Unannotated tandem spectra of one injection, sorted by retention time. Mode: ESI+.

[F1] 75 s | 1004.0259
[981.3740,0.10]
[951.1650,0.12]
[946.0121,0.21]
[944.9948,0.34]
[944.1537,0.10]
[943.9918,1.00]
[922.0384,0.10]
[918.8354,0.13]
[873.6115,0.08]
[735.9114,0.11]
[724.7751,0.12]
[695.7032,0.09]
[661.6003,0.11]
[642.8526,0.07]
[534.8062,0.15]
[424.8531,0.08]
[84.9110,0.13]
[83.0204,0.13]

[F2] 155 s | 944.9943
[944.9895,0.56]
[942.1622,0.36]
[933.2993,0.42]
[870.7234,0.35]
[810.7885,0.49]
[784.4036,0.38]
[747.1110,0.36]
[673.6396,0.44]
[655.8149,0.36]
[652.8353,0.51]
[642.5907,0.51]
[622.8307,0.39]
[592.8494,0.37]
[571.8346,0.42]
[391.8210,1.00]
[337.2301,0.64]
[312.1436,0.47]
[140.0716,0.36]

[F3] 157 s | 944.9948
[944.9937,1.00]
[922.0076,0.19]
[786.6822,0.26]
[758.7015,0.18]
[742.7271,0.19]
[740.7618,0.24]
[739.9127,0.22]
[734.8441,0.21]
[716.7487,0.38]
[680.5345,0.23]
[631.1929,0.17]
[536.6881,0.21]
[535.8687,0.22]
[447.1700,0.17]
[416.8441,0.27]
[387.1017,0.18]
[140.0668,0.35]
[129.0539,0.35]

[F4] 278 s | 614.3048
[614.3090,0.14]
[600.3703,0.12]
[598.3035,0.12]
[597.3090,0.15]
[569.2251,0.13]
[565.9554,0.12]
[534.8983,0.13]
[350.1090,0.14]
[330.1855,0.14]
[316.0789,0.12]
[262.1396,0.14]
[253.0916,0.14]
[185.0823,0.16]
[184.1049,0.13]
[184.0735,1.00]
[155.9275,0.14]
[104.1097,0.23]
[98.9831,0.13]

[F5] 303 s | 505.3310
[505.3351,1.00]
[457.3368,0.09]
[420.1829,0.09]
[409.9814,0.09]
[390.3077,0.10]
[359.0663,0.09]
[305.0998,0.09]
[259.1231,0.11]
[245.1539,0.11]
[242.2710,0.10]
[239.1192,0.13]
[235.1216,0.11]
[231.0035,0.15]
[189.0069,0.11]
[187.8173,0.09]
[155.9946,0.09]
[135.0799,0.10]
[84.0852,0.11]

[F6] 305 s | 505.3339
[505.3317,1.00]
[442.1185,0.13]
[440.9075,0.11]
[423.2033,0.11]
[320.8994,0.12]
[318.0503,0.17]
[302.1039,0.12]
[269.0885,0.20]
[241.1829,0.12]
[235.0025,0.11]
[233.9888,0.12]
[230.0224,0.12]
[211.0252,0.12]
[186.7915,0.12]
[130.9964,0.12]
[116.0464,0.16]
[105.0682,0.14]
[98.9771,0.17]

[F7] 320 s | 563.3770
[563.3764,1.00]
[451.4892,0.15]
[447.2458,0.15]
[371.0182,0.15]
[365.4452,0.13]
[357.0728,0.11]
[274.8419,0.13]
[271.9757,0.12]
[268.8964,0.12]
[254.1585,0.12]
[234.8443,0.16]
[213.0719,0.13]
[164.9405,0.12]
[140.0669,0.12]
[137.0136,0.12]
[133.1072,0.14]
[84.0815,0.13]
[81.0686,0.12]

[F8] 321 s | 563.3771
[563.3731,1.00]
[525.1005,0.09]
[510.3333,0.08]
[465.0982,0.08]
[454.9804,0.08]
[452.1651,0.10]
[429.1662,0.08]
[405.7539,0.09]
[385.7966,0.08]
[379.9544,0.09]
[256.0316,0.10]
[231.1757,0.10]
[225.0988,0.09]
[203.1420,0.09]
[143.0040,0.08]
[141.0756,0.09]
[102.0181,0.08]
[99.0880,0.08]

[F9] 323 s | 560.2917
[439.2065,0.55]
[402.1622,0.47]
[401.0069,0.74]
[400.2537,0.66]
[399.2534,1.00]
[313.3037,0.46]
[244.0719,0.44]
[228.9957,0.49]
[184.0721,0.66]
[167.0817,0.48]
[155.0253,0.47]
[145.0964,0.50]
[137.0927,0.44]
[131.0830,0.56]
[129.0652,0.51]
[122.0671,0.46]
[121.0655,0.44]
[100.9467,0.45]

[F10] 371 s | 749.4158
[709.3913,0.08]
[658.1329,0.08]
[541.5712,0.08]
[540.9792,0.09]
[513.1254,0.08]
[442.0186,0.08]
[438.1965,0.31]
[437.2433,0.11]
[437.1918,1.00]
[401.2814,0.08]
[371.1749,0.08]
[365.1143,0.09]
[338.1541,0.08]
[258.0520,0.08]
[239.0575,0.07]
[172.1348,0.10]
[133.9685,0.08]
[104.1047,0.08]

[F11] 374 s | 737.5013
[737.5013,1.00]
[568.8577,0.09]
[543.3027,0.10]
[438.2097,0.10]
[423.2769,0.08]
[397.1429,0.10]
[344.8951,0.08]
[324.2272,0.08]
[311.1504,0.08]
[277.0442,0.08]
[236.0794,0.09]
[225.0484,0.08]
[214.9532,0.11]
[209.0144,0.10]
[184.0734,0.11]
[117.0938,0.08]
[87.0473,0.09]
[86.0966,0.08]

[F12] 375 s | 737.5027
[737.5008,1.00]
[691.0757,0.10]
[674.8523,0.08]
[616.0623,0.12]
[468.1377,0.09]
[453.1799,0.09]
[438.1934,0.08]
[437.1962,0.18]
[425.2218,0.13]
[423.2360,0.10]
[346.1440,0.08]
[325.0173,0.08]
[299.0642,0.08]
[295.0796,0.08]
[285.9925,0.09]
[274.3113,0.09]
[202.0836,0.08]
[184.1169,0.08]

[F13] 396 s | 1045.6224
[920.4999,0.05]
[590.3179,0.10]
[570.3540,0.06]
[569.3359,0.11]
[568.3390,0.21]
[544.3375,0.13]
[543.3127,0.06]
[542.3222,0.04]
[531.2544,0.04]
[526.2936,0.08]
[522.3437,0.08]
[521.3457,0.16]
[520.3376,1.00]
[520.2289,0.05]
[415.4494,0.05]
[184.0703,0.12]
[104.1065,0.11]
[86.0948,0.05]

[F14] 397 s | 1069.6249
[1065.6721,0.11]
[708.3917,0.12]
[705.2439,0.12]
[591.3224,0.12]
[590.3207,0.32]
[569.3395,0.36]
[568.3362,1.00]
[566.3121,0.11]
[548.2802,0.11]
[546.3466,0.13]
[545.3403,0.24]
[544.3387,0.56]
[542.3214,0.19]
[535.9656,0.14]
[520.3270,0.11]
[337.2777,0.11]
[184.0722,0.16]
[104.1061,0.34]

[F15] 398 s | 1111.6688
[1111.6766,0.38]
[1109.6492,0.25]
[746.4072,0.14]
[593.3186,0.15]
[592.3124,0.15]
[591.3337,0.46]
[590.3202,0.48]
[570.3523,0.37]
[569.3476,0.41]
[568.3375,1.00]
[566.3156,0.22]
[545.3458,0.34]
[545.2737,0.16]
[544.3355,0.74]
[526.3126,0.14]
[367.2446,0.15]
[184.0699,0.21]
[104.1065,0.49]

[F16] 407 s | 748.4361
[748.4329,0.09]
[729.4167,0.06]
[687.5008,0.06]
[518.3203,0.10]
[497.3622,0.07]
[496.3369,0.06]
[471.7402,0.06]
[313.2719,0.07]
[309.1898,0.06]
[252.1373,0.06]
[223.0960,0.06]
[185.0764,0.07]
[184.0730,1.00]
[183.9848,0.06]
[180.9612,0.06]
[173.8316,0.07]
[123.0463,0.06]
[104.1070,0.22]

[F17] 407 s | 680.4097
[678.3863,0.19]
[677.3851,0.14]
[664.4460,0.10]
[644.3611,0.10]
[623.3173,0.10]
[538.3350,0.11]
[515.8082,0.15]
[497.3596,0.11]
[496.3377,0.17]
[478.3268,0.14]
[459.2486,0.10]
[452.3636,0.11]
[243.1225,0.10]
[185.0798,0.18]
[184.0729,1.00]
[151.1491,0.11]
[105.1131,0.10]
[104.1080,0.39]

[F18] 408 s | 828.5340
[769.3909,0.07]
[664.2309,0.06]
[645.3884,0.06]
[520.3281,0.08]
[520.2400,0.06]
[519.3253,0.39]
[518.3223,1.00]
[459.2483,0.19]
[401.2579,0.06]
[338.1140,0.06]
[303.2036,0.06]
[190.0933,0.07]
[185.0797,0.09]
[184.0726,0.29]
[175.1314,0.09]
[115.0806,0.06]
[105.1090,0.06]
[104.1068,0.21]

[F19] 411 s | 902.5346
[902.5236,0.29]
[900.5209,0.22]
[886.5338,0.12]
[884.5111,0.15]
[868.5522,0.12]
[866.5128,0.13]
[786.2863,0.11]
[518.3225,0.12]
[459.2388,0.12]
[451.8903,0.11]
[442.8549,0.12]
[308.3586,0.11]
[255.2211,0.11]
[221.1083,0.13]
[184.0744,1.00]
[124.9967,0.11]
[104.1083,0.27]
[86.0985,0.12]

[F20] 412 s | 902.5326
[902.5459,0.18]
[900.5264,0.17]
[886.5305,0.11]
[886.4865,0.06]
[885.5225,0.08]
[884.5191,0.11]
[868.5248,0.12]
[585.2673,0.07]
[544.3361,0.13]
[540.2398,0.06]
[518.3297,0.14]
[496.2900,0.06]
[471.2525,0.07]
[185.0784,0.09]
[184.0732,1.00]
[147.0785,0.07]
[133.1644,0.06]
[104.1055,0.08]

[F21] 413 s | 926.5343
[926.5419,0.10]
[924.5317,0.15]
[924.0159,0.11]
[923.0103,0.48]
[922.6168,0.07]
[922.1252,0.09]
[922.0078,1.00]
[910.5283,0.07]
[886.4964,0.06]
[873.5644,0.07]
[867.4602,0.07]
[865.4540,0.07]
[715.3868,0.07]
[683.3498,0.07]
[496.3281,0.09]
[279.1758,0.06]
[185.0795,0.07]
[184.0739,0.34]

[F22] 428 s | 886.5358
[886.5356,0.18]
[884.5511,0.06]
[884.5146,0.07]
[884.4490,0.06]
[882.4553,0.07]
[868.5491,0.22]
[867.5682,0.06]
[867.5054,0.06]
[866.5427,0.06]
[848.5069,0.05]
[607.3850,0.06]
[496.3246,0.08]
[478.3280,0.06]
[313.2791,0.06]
[297.1732,0.06]
[185.0765,0.09]
[184.0731,1.00]
[179.8107,0.06]

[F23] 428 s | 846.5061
[846.5074,0.13]
[844.4837,0.10]
[828.5389,0.13]
[813.3717,0.10]
[712.5083,0.08]
[685.5584,0.08]
[669.4841,0.09]
[393.2231,0.08]
[385.2267,0.08]
[313.2792,0.09]
[235.1063,0.08]
[185.0749,0.13]
[184.0730,1.00]
[184.0334,0.10]
[150.1610,0.10]
[125.1256,0.08]
[104.1311,0.09]
[86.1022,0.09]

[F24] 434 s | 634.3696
[572.3073,0.05]
[493.3528,0.07]
[448.3103,0.06]
[444.2153,0.06]
[343.2188,0.11]
[341.2087,0.12]
[313.2718,0.06]
[309.2143,0.06]
[303.2243,0.05]
[285.0620,0.06]
[271.1336,0.05]
[255.1289,0.06]
[242.2832,0.06]
[222.1173,0.05]
[193.1283,0.06]
[184.0733,1.00]
[133.0691,0.05]
[124.0738,0.05]

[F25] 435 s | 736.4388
[736.4403,0.07]
[732.4532,0.06]
[699.4306,0.06]
[575.3573,0.06]
[501.5382,0.05]
[477.3630,0.11]
[421.2292,0.06]
[414.2789,0.06]
[410.1997,0.15]
[409.1989,0.09]
[407.9951,0.06]
[328.0036,0.06]
[313.2085,0.05]
[215.0640,0.07]
[186.0813,0.07]
[185.0758,0.17]
[184.0725,1.00]
[79.0516,0.06]

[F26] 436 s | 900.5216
[900.5193,0.22]
[898.5061,0.06]
[886.5345,0.06]
[883.5127,0.06]
[882.5132,0.08]
[880.4993,0.07]
[866.4998,0.11]
[864.4899,0.05]
[715.4769,0.05]
[709.1899,0.05]
[645.3192,0.06]
[586.3038,0.05]
[504.2885,0.05]
[339.2892,0.06]
[185.0745,0.17]
[184.0733,1.00]
[104.1086,0.05]
[86.0929,0.06]

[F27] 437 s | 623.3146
[623.3138,0.24]
[478.3403,0.04]
[462.2638,0.04]
[461.2693,0.08]
[443.2543,0.12]
[357.0541,0.05]
[342.3107,0.05]
[341.3025,0.14]
[339.2912,0.08]
[283.0205,0.11]
[265.0076,0.07]
[203.0493,0.05]
[186.1128,0.05]
[185.0775,0.07]
[184.0722,1.00]
[157.0464,0.05]
[124.9994,0.06]

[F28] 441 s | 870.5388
[868.5266,0.06]
[854.5192,0.08]
[850.5117,0.07]
[848.4897,0.07]
[836.5576,0.08]
[824.4530,0.07]
[807.4058,0.07]
[546.3548,0.17]
[487.2724,0.09]
[424.7099,0.06]
[421.2920,0.06]
[295.1037,0.08]
[223.2031,0.06]
[185.0750,0.20]
[184.0733,1.00]
[146.9875,0.06]
[105.1111,0.06]
[104.1078,0.06]

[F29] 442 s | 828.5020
[826.4625,0.10]
[812.5509,0.07]
[812.5084,0.07]
[812.4927,0.07]
[609.3170,0.07]
[567.3799,0.09]
[549.3828,0.09]
[537.3865,0.09]
[488.1931,0.07]
[478.3347,0.09]
[383.2085,0.08]
[341.3069,0.10]
[195.0782,0.07]
[185.0735,0.11]
[184.0735,1.00]
[136.0914,0.07]
[125.0064,0.07]
[47.9643,0.08]

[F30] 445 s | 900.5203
[900.5238,0.24]
[898.4997,0.09]
[897.5453,0.05]
[882.5123,0.10]
[838.4672,0.06]
[821.4361,0.06]
[667.5191,0.05]
[390.2840,0.06]
[387.0469,0.05]
[361.2694,0.06]
[341.3013,0.07]
[242.1255,0.06]
[185.0748,0.08]
[184.0726,1.00]
[135.8735,0.05]
[86.0948,0.07]
[60.9048,0.06]
[54.0025,0.05]

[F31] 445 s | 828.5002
[828.5040,0.09]
[826.4772,0.09]
[813.5144,0.06]
[777.5152,0.05]
[483.3434,0.06]
[423.6575,0.05]
[404.1818,0.05]
[341.2991,0.07]
[339.2898,0.05]
[338.2712,0.05]
[330.2143,0.06]
[185.0756,0.11]
[184.0732,1.00]
[175.0736,0.05]
[157.0465,0.05]
[123.0773,0.05]
[109.0667,0.05]
[87.1030,0.06]

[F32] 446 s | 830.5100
[830.5060,0.14]
[828.5168,0.05]
[827.4761,0.06]
[814.4936,0.06]
[813.5103,0.06]
[812.5124,0.10]
[810.4941,0.07]
[623.4311,0.05]
[478.3286,0.06]
[380.6754,0.05]
[339.3031,0.06]
[193.0814,0.06]
[187.0525,0.07]
[185.0746,0.13]
[184.0733,1.00]
[124.9960,0.08]
[104.1058,0.11]
[93.0718,0.06]

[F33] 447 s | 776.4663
[776.4662,0.14]
[774.5232,0.06]
[728.4350,0.07]
[595.4077,0.06]
[524.3737,0.07]
[520.2831,0.07]
[478.1737,0.07]
[465.2436,0.06]
[449.3164,0.06]
[339.2937,0.06]
[185.0749,0.11]
[184.0733,1.00]
[175.1104,0.06]
[137.1392,0.08]
[125.0167,0.08]
[125.0011,0.09]
[107.0520,0.06]
[101.0266,0.06]

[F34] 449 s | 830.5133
[828.4987,0.05]
[814.4627,0.05]
[813.5093,0.06]
[812.5089,0.09]
[795.4936,0.06]
[794.5004,0.11]
[634.3231,0.05]
[547.3552,0.06]
[546.3447,0.08]
[524.3558,0.08]
[463.2518,0.06]
[341.3032,0.05]
[339.2883,0.08]
[248.1039,0.06]
[185.0701,0.07]
[184.0733,1.00]
[147.1147,0.05]
[124.9989,0.06]

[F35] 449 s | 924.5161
[923.0115,0.39]
[922.5045,0.06]
[922.0098,1.00]
[921.5280,0.05]
[920.5413,0.04]
[920.4662,0.04]
[547.3493,0.04]
[546.3517,0.10]
[487.2744,0.04]
[184.0747,0.13]

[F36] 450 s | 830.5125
[830.5218,0.05]
[828.4895,0.12]
[813.5139,0.06]
[812.5112,0.08]
[811.4844,0.07]
[810.4458,0.05]
[778.5020,0.05]
[547.3693,0.05]
[511.3484,0.05]
[341.3037,0.06]
[219.1411,0.05]
[205.1442,0.05]
[189.0915,0.05]
[185.0729,0.17]
[184.1013,0.08]
[184.0719,1.00]
[147.0785,0.07]
[99.0365,0.05]

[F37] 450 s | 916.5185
[916.5191,0.11]
[914.5112,0.13]
[913.5173,0.12]
[912.5649,0.06]
[898.5215,0.08]
[864.5458,0.10]
[857.5150,0.08]
[777.4762,0.07]
[620.2432,0.07]
[546.3486,0.22]
[524.3666,0.07]
[449.2236,0.07]
[431.1409,0.06]
[266.1164,0.06]
[220.0366,0.06]
[184.0730,1.00]
[107.9361,0.07]
[86.0948,0.06]

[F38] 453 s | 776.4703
[776.4639,0.11]
[774.4690,0.07]
[758.4530,0.06]
[741.4528,0.08]
[740.4527,0.07]
[675.4522,0.06]
[591.3875,0.07]
[565.3364,0.06]
[538.2508,0.06]
[514.4147,0.07]
[506.3644,0.08]
[478.3305,0.06]
[354.2949,0.07]
[342.3051,0.06]
[267.2788,0.06]
[184.0728,1.00]
[161.1182,0.06]
[91.0938,0.06]

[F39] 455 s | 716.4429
[716.4496,0.09]
[577.4009,0.06]
[576.3787,0.07]
[571.2931,0.07]
[456.3369,0.12]
[421.2635,0.07]
[394.2923,0.07]
[363.2256,0.06]
[342.3028,0.10]
[335.2547,0.08]
[325.1194,0.07]
[311.1437,0.07]
[281.1091,0.07]
[230.1222,0.06]
[185.0781,0.12]
[184.0736,1.00]
[125.0022,0.10]
[104.1088,0.12]

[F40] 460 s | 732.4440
[732.4444,0.15]
[729.4373,0.06]
[688.4445,0.05]
[591.3857,0.05]
[186.0752,0.04]
[185.0773,0.13]
[184.0739,1.00]
[177.1789,0.05]
[124.9990,0.06]

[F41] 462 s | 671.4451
[669.3282,0.06]
[614.3370,0.07]
[612.3038,0.06]
[601.1938,0.07]
[535.2570,0.06]
[489.3376,0.06]
[485.4605,0.06]
[485.3029,0.06]
[477.3598,0.11]
[406.0944,0.06]
[384.2091,0.06]
[349.2644,0.06]
[348.2207,0.34]
[347.2186,1.00]
[301.8312,0.06]
[281.1423,0.08]
[184.0725,0.49]
[140.0739,0.06]

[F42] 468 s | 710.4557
[708.4969,0.05]
[661.4299,0.08]
[569.3602,0.06]
[532.3502,0.05]
[497.2166,0.05]
[449.3653,0.08]
[366.2979,0.09]
[341.3051,0.11]
[290.9152,0.07]
[185.0775,0.11]
[184.0997,0.11]
[184.0730,1.00]
[178.0983,0.05]
[124.0740,0.05]
[119.0509,0.05]
[107.0521,0.05]
[86.1022,0.05]
[85.0284,0.06]

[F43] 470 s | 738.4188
[738.4178,0.24]
[716.3929,0.10]
[686.4388,0.14]
[683.3449,0.12]
[681.3719,0.11]
[555.3600,0.13]
[541.3036,0.10]
[503.3778,0.16]
[488.3427,0.10]
[481.3477,0.10]
[479.3596,0.12]
[425.3207,0.10]
[359.1909,0.11]
[225.8960,0.10]
[185.0836,0.12]
[184.0744,1.00]
[173.0962,0.11]
[86.0986,0.10]

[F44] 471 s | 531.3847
[531.3892,1.00]
[523.2986,0.08]
[494.1761,0.06]
[478.3350,0.07]
[446.4645,0.06]
[437.2801,0.06]
[430.1596,0.06]
[419.2221,0.06]
[366.9251,0.06]
[341.3010,0.06]
[328.1949,0.06]
[304.0911,0.07]
[205.0391,0.05]
[184.0713,0.14]
[181.0845,0.07]
[165.1063,0.06]
[143.0113,0.08]
[94.0409,0.06]

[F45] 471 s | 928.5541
[928.5536,0.26]
[926.5340,0.22]
[923.0132,0.07]
[911.5484,0.07]
[815.4093,0.07]
[782.4407,0.08]
[746.4005,0.07]
[736.4465,0.07]
[631.3580,0.08]
[630.3779,0.19]
[520.3655,0.09]
[418.2502,0.07]
[385.2702,0.07]
[341.3010,0.08]
[185.0755,0.18]
[184.0745,1.00]
[106.0529,0.09]
[105.1113,0.07]

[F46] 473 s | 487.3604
[487.3592,1.00]
[415.0121,0.09]
[311.3227,0.09]
[298.9856,0.07]
[259.0657,0.08]
[256.2609,0.07]
[251.0971,0.08]
[216.1238,0.08]
[205.0325,0.08]
[201.1609,0.07]
[195.0311,0.07]
[176.9964,0.09]
[163.0848,0.09]
[143.9733,0.08]
[115.0764,0.09]
[109.0980,0.08]
[95.0848,0.09]
[86.0949,0.10]

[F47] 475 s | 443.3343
[443.3356,1.00]
[403.3710,0.10]
[367.3248,0.13]
[341.3237,0.12]
[321.1672,0.10]
[312.1894,0.11]
[251.9008,0.12]
[222.9715,0.10]
[188.9249,0.11]
[185.0731,0.10]
[184.0762,0.10]
[183.0828,0.10]
[168.9860,0.11]
[163.0161,0.12]
[147.0497,0.11]
[124.9990,0.11]
[117.0724,0.11]
[86.0967,0.11]

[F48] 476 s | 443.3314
[443.3355,1.00]
[427.1467,0.07]
[423.0033,0.09]
[420.2481,0.11]
[403.2433,0.08]
[315.2808,0.10]
[306.7027,0.10]
[297.0499,0.08]
[214.1035,0.09]
[211.0052,0.09]
[184.0753,0.15]
[177.0942,0.10]
[149.1300,0.09]
[143.1158,0.08]
[142.9446,0.09]
[140.0740,0.08]
[121.0655,0.08]
[86.0948,0.07]

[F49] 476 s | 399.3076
[399.3078,1.00]
[387.4030,0.10]
[381.3316,0.11]
[359.2396,0.12]
[357.2643,0.12]
[337.7962,0.11]
[337.2046,0.11]
[296.3014,0.13]
[282.0229,0.11]
[215.0845,0.15]
[211.1525,0.11]
[189.0807,0.12]
[171.0855,0.12]
[164.9712,0.10]
[156.0715,0.11]
[155.0823,0.12]
[121.0699,0.11]
[117.0745,0.11]

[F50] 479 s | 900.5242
[900.5227,0.17]
[898.6119,0.10]
[898.5167,0.08]
[898.4737,0.08]
[897.5524,0.09]
[896.5245,0.08]
[885.5303,0.07]
[884.5263,0.07]
[758.4449,0.07]
[596.3447,0.07]
[389.1777,0.07]
[341.3080,0.08]
[185.0976,0.06]
[185.0743,0.09]
[184.0728,1.00]
[184.0363,0.07]
[123.1016,0.06]
[111.0458,0.08]

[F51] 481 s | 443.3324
[443.3334,1.00]
[341.2041,0.11]
[323.2369,0.10]
[256.9806,0.10]
[241.1617,0.08]
[228.1904,0.09]
[227.1376,0.09]
[211.0573,0.08]
[201.0509,0.11]
[198.0128,0.09]
[194.0385,0.08]
[184.0733,0.13]
[181.0177,0.13]
[167.0202,0.09]
[153.0938,0.09]
[137.1300,0.11]
[124.9978,0.08]
[98.0008,0.11]

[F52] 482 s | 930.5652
[930.5628,0.06]
[928.5530,0.16]
[927.5332,0.08]
[926.5228,0.07]
[912.5593,0.09]
[908.4958,0.06]
[744.4572,0.07]
[692.3264,0.07]
[688.4508,0.08]
[537.4074,0.06]
[524.3611,0.07]
[506.3459,0.07]
[361.0280,0.06]
[341.3030,0.08]
[339.2870,0.06]
[185.0718,0.15]
[184.0728,1.00]
[104.1042,0.09]

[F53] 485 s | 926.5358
[926.5316,0.13]
[925.0211,0.08]
[924.5623,0.08]
[924.5013,0.09]
[924.0181,0.14]
[923.5062,0.08]
[923.1501,0.09]
[923.0111,1.00]
[922.0068,0.91]
[908.5259,0.08]
[833.5367,0.08]
[790.0264,0.09]
[763.3361,0.07]
[728.5001,0.07]
[421.2352,0.12]
[185.0794,0.10]
[184.1091,0.09]
[184.0739,0.65]

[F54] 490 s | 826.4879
[812.5331,0.10]
[810.4918,0.06]
[710.3931,0.06]
[685.4465,0.07]
[566.3246,0.08]
[473.3266,0.07]
[396.2228,0.06]
[337.1719,0.06]
[313.2809,0.08]
[312.0666,0.07]
[310.1907,0.06]
[226.1649,0.06]
[215.1459,0.08]
[186.0995,0.06]
[184.0738,1.00]
[165.0632,0.06]
[135.0815,0.07]
[99.9308,0.07]

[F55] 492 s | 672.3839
[638.0439,0.07]
[614.3038,0.12]
[613.3254,0.12]
[594.0652,0.08]
[490.3434,0.07]
[489.3186,0.21]
[478.2784,0.07]
[400.7724,0.08]
[362.3019,0.08]
[331.2249,0.14]
[313.1104,0.07]
[252.0934,0.07]
[211.0688,0.08]
[185.0768,0.11]
[184.0716,1.00]
[146.9816,0.12]
[133.0637,0.08]
[81.0669,0.08]

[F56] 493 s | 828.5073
[769.4161,0.07]
[697.4870,0.05]
[688.3978,0.05]
[651.4557,0.06]
[547.3972,0.06]
[546.2955,0.05]
[478.3301,0.05]
[423.3057,0.05]
[363.1079,0.05]
[288.0030,0.06]
[213.8269,0.05]
[185.1055,0.05]
[185.0750,0.11]
[184.0721,1.00]
[175.1078,0.05]
[145.9933,0.06]
[129.0539,0.06]
[53.0832,0.05]

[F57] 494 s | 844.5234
[842.5002,0.18]
[785.4322,0.10]
[701.4509,0.08]
[683.4778,0.07]
[660.3481,0.09]
[572.2527,0.13]
[538.3932,0.15]
[537.3936,0.12]
[465.2477,0.08]
[434.2835,0.09]
[431.7561,0.08]
[341.3140,0.10]
[203.1844,0.08]
[186.0831,0.08]
[184.0745,1.00]
[141.8747,0.08]
[107.0479,0.08]
[104.1132,0.08]

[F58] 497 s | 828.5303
[828.5320,0.17]
[826.4891,0.07]
[812.5237,0.06]
[788.3787,0.06]
[622.9849,0.06]
[564.8922,0.06]
[479.3179,0.06]
[341.1182,0.08]
[330.1604,0.06]
[314.1806,0.06]
[311.8068,0.07]
[282.2753,0.08]
[236.0034,0.05]
[185.0789,0.08]
[184.0726,1.00]
[155.0105,0.06]
[87.0455,0.06]
[86.0967,0.06]

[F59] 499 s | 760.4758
[760.4797,0.09]
[758.5953,0.05]
[756.4972,0.05]
[479.3441,0.04]
[341.2982,0.06]
[290.1935,0.04]
[185.0809,0.12]
[184.0735,1.00]
[161.0956,0.04]
[84.0907,0.05]

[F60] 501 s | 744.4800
[742.4677,0.13]
[684.7471,0.14]
[682.4603,0.12]
[641.3118,0.12]
[583.5260,0.10]
[393.3495,0.10]
[391.3492,0.11]
[365.1528,0.11]
[262.2524,0.12]
[211.0977,0.12]
[199.0603,0.11]
[193.1202,0.13]
[185.0730,0.12]
[184.0737,1.00]
[157.1238,0.10]
[124.9968,0.10]
[109.1083,0.12]
[81.0704,0.11]

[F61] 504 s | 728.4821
[728.4817,0.25]
[726.4644,0.17]
[686.2922,0.12]
[647.3966,0.12]
[589.3984,0.12]
[472.3191,0.11]
[339.2883,0.22]
[333.2374,0.12]
[291.2099,0.13]
[215.1253,0.13]
[205.1328,0.11]
[205.1009,0.14]
[185.0772,0.21]
[184.0744,1.00]
[140.0692,0.13]
[124.9967,0.12]
[120.9671,0.13]
[117.0701,0.13]

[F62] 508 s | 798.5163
[798.5156,0.14]
[778.4930,0.05]
[615.4107,0.07]
[427.2453,0.06]
[353.2640,0.11]
[342.2939,0.05]
[281.1446,0.06]
[243.1443,0.06]
[215.1487,0.05]
[186.0776,0.08]
[185.0775,0.12]
[184.0731,1.00]
[178.0478,0.06]
[177.0492,0.06]
[163.1151,0.05]
[86.0963,0.06]
[78.0861,0.06]
[68.9084,0.05]

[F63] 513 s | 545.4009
[545.3982,1.00]
[487.2098,0.08]
[456.1983,0.07]
[441.0123,0.09]
[399.2734,0.08]
[393.2311,0.08]
[381.1023,0.11]
[355.0547,0.07]
[341.3084,0.07]
[333.2376,0.09]
[331.2303,0.07]
[243.8516,0.08]
[241.2727,0.09]
[208.1361,0.07]
[206.9849,0.09]
[169.0144,0.07]
[150.1197,0.11]
[139.0407,0.13]

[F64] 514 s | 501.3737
[501.3741,1.00]
[499.3863,0.10]
[499.3463,0.09]
[490.2508,0.12]
[458.2981,0.11]
[451.2021,0.14]
[361.1940,0.10]
[356.6635,0.11]
[352.9192,0.10]
[333.8766,0.10]
[315.2385,0.12]
[277.2860,0.11]
[251.1568,0.11]
[188.0735,0.11]
[177.1603,0.09]
[171.0076,0.11]
[158.1546,0.12]
[139.9540,0.10]

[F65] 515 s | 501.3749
[501.3728,1.00]
[499.3867,0.10]
[499.1331,0.09]
[459.3754,0.10]
[458.2683,0.10]
[452.3344,0.09]
[438.2739,0.15]
[355.3470,0.10]
[323.2260,0.10]
[291.2376,0.10]
[263.0997,0.08]
[211.0081,0.10]
[197.1381,0.09]
[168.9834,0.08]
[164.9278,0.08]
[157.8447,0.12]
[110.0134,0.12]
[83.9103,0.09]

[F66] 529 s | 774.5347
[772.5110,0.10]
[758.5543,0.10]
[756.5178,0.09]
[738.5153,0.09]
[716.3928,0.07]
[583.4326,0.10]
[393.2549,0.07]
[385.2075,0.07]
[342.9969,0.08]
[321.2564,0.07]
[264.2650,0.07]
[257.1303,0.07]
[224.0861,0.07]
[184.0728,1.00]
[168.0725,0.07]
[139.0619,0.08]
[113.0616,0.07]
[97.0976,0.07]

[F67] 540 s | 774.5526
[774.5547,0.12]
[756.5052,0.12]
[734.1769,0.10]
[692.3264,0.10]
[625.4734,0.09]
[615.5071,0.12]
[451.1770,0.10]
[419.2751,0.10]
[359.2211,0.09]
[319.2146,0.10]
[212.1098,0.11]
[186.0713,0.10]
[184.0718,1.00]
[173.1564,0.11]
[140.0694,0.11]
[137.1324,0.10]
[134.9322,0.11]
[133.9457,0.09]

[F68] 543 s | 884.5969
[884.5903,0.17]
[882.5926,0.13]
[881.5801,0.07]
[868.5986,0.06]
[864.5773,0.12]
[846.5830,0.06]
[825.4745,0.08]
[700.4592,0.06]
[681.5205,0.07]
[669.4053,0.07]
[384.1429,0.07]
[273.0257,0.06]
[205.0930,0.07]
[185.0768,0.07]
[184.0732,1.00]
[125.0068,0.07]
[111.9714,0.06]
[104.1088,0.07]

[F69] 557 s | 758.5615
[758.5616,0.11]
[757.0051,0.04]
[740.5134,0.05]
[631.1880,0.06]
[588.3952,0.04]
[433.3273,0.04]
[421.2347,0.07]
[367.1343,0.04]
[361.2619,0.04]
[351.2575,0.05]
[206.8876,0.05]
[185.0770,0.13]
[184.0729,1.00]
[155.0995,0.05]
[155.0822,0.04]
[98.9851,0.05]
[86.1022,0.05]
[73.9477,0.04]

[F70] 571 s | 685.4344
[685.4332,1.00]
[683.5009,0.03]
[677.6392,0.03]
[665.4442,0.04]
[609.3317,0.04]
[553.3223,0.03]
[536.7068,0.03]
[504.9098,0.03]
[497.2738,0.04]
[413.2724,0.03]
[405.1577,0.04]
[398.8167,0.03]
[346.7918,0.03]
[273.1178,0.04]
[189.0069,0.04]
[184.0704,0.04]
[139.0782,0.04]
[98.9219,0.03]

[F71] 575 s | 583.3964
[581.4676,0.12]
[581.3430,0.11]
[417.3639,0.16]
[358.2095,0.18]
[335.2182,0.12]
[330.1747,0.11]
[329.1656,0.14]
[283.2662,0.11]
[263.1238,0.26]
[257.0410,0.12]
[216.1054,0.33]
[215.1458,0.20]
[215.1034,1.00]
[196.0984,0.12]
[195.0990,0.19]
[184.8866,0.11]
[124.8856,0.14]
[115.0721,0.11]

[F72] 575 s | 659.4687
[659.4686,1.00]
[639.4353,0.09]
[630.3894,0.08]
[607.3948,0.22]
[551.3281,0.26]
[495.2654,0.31]
[493.3486,0.10]
[475.3016,0.08]
[446.2795,0.07]
[440.2237,0.07]
[439.2120,0.16]
[427.0317,0.08]
[383.1413,0.12]
[291.1931,0.07]
[231.1637,0.06]
[221.0227,0.07]
[185.1110,0.07]
[136.0636,0.08]

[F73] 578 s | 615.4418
[615.4427,1.00]
[611.9005,0.11]
[589.3793,0.13]
[573.3644,0.10]
[483.3605,0.08]
[428.2731,0.09]
[415.2952,0.09]
[393.8619,0.08]
[365.7530,0.08]
[331.2989,0.08]
[277.2131,0.08]
[242.8499,0.08]
[241.0010,0.09]
[230.0377,0.09]
[197.1185,0.08]
[153.0909,0.09]
[109.1020,0.10]
[98.0597,0.10]

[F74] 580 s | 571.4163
[571.4172,1.00]
[549.0264,0.08]
[524.4402,0.08]
[465.0207,0.09]
[433.3604,0.10]
[405.3496,0.10]
[387.2504,0.09]
[321.1315,0.08]
[311.3610,0.11]
[311.2904,0.08]
[309.1271,0.11]
[283.2561,0.10]
[234.1563,0.09]
[233.0139,0.08]
[210.0389,0.12]
[185.8934,0.08]
[162.9984,0.08]
[109.1068,0.10]

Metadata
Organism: Mus musculus
MS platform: maXis
Health: healthy
Genotype: germ free
Extract: ethanol-water (9:1)
Sex: female
Method: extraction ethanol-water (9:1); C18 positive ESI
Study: 3D Germ Free and Specific Pathogen Free Mice
Keywords: mouse
